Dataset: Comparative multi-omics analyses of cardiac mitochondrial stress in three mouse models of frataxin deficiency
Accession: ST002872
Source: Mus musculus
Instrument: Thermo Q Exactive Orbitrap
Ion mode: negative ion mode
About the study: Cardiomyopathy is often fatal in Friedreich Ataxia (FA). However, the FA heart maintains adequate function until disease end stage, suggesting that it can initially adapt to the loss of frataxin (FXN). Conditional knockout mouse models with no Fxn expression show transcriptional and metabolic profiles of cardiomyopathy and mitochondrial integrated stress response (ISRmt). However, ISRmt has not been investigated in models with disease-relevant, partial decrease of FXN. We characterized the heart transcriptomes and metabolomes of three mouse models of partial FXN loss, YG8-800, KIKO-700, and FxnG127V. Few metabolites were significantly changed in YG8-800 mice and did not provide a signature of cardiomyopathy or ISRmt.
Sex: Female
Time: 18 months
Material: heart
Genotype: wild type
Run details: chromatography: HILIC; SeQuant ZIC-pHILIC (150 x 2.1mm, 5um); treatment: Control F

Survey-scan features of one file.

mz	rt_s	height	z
125.900	6	4.2e4	-
393.092	9	1.6e4	-
130.060	10	2.2e4	-
106.981	12	1.7e4	-
189.019	13	1.6e4	-
171.077	14	1.5e4	-
177.048	17	2.0e4	-
138.067	17	1.6e4	-
144.041	17	1.5e4	-
117.023	17	1.5e4	-
209.045	18	1.8e4	-
179.902	18	1.5e4	-
193.014	18	1.5e4	-
253.092	18	1.4e4	-
211.072	20	1.7e4	-
169.014	20	1.7e4	-
162.982	21	1.9e4	-
212.056	21	1.5e4	-
125.900	22	4.0e4	-
112.048	22	1.8e4	-
119.025	22	1.8e4	-
88.012	22	1.7e4	-
132.868	22	1.6e4	-
154.037	23	1.6e4	-
187.051	23	1.5e4	-
125.900	26	4.1e4	-
303.037	26	1.5e4	-
116.080	26	1.5e4	-
187.061	29	1.4e4	-
173.057	30	1.5e4	-
125.900	31	4.0e4	-
119.025	31	2.6e4	-
269.212	31	1.5e4	-
211.134	34	1.9e4	-
108.020	35	1.6e4	-
121.041	37	4.2e4	-
155.082	37	1.6e4	-
166.026	38	1.6e4	-
109.009	39	1.9e4	-
199.061	40	1.6e4	-
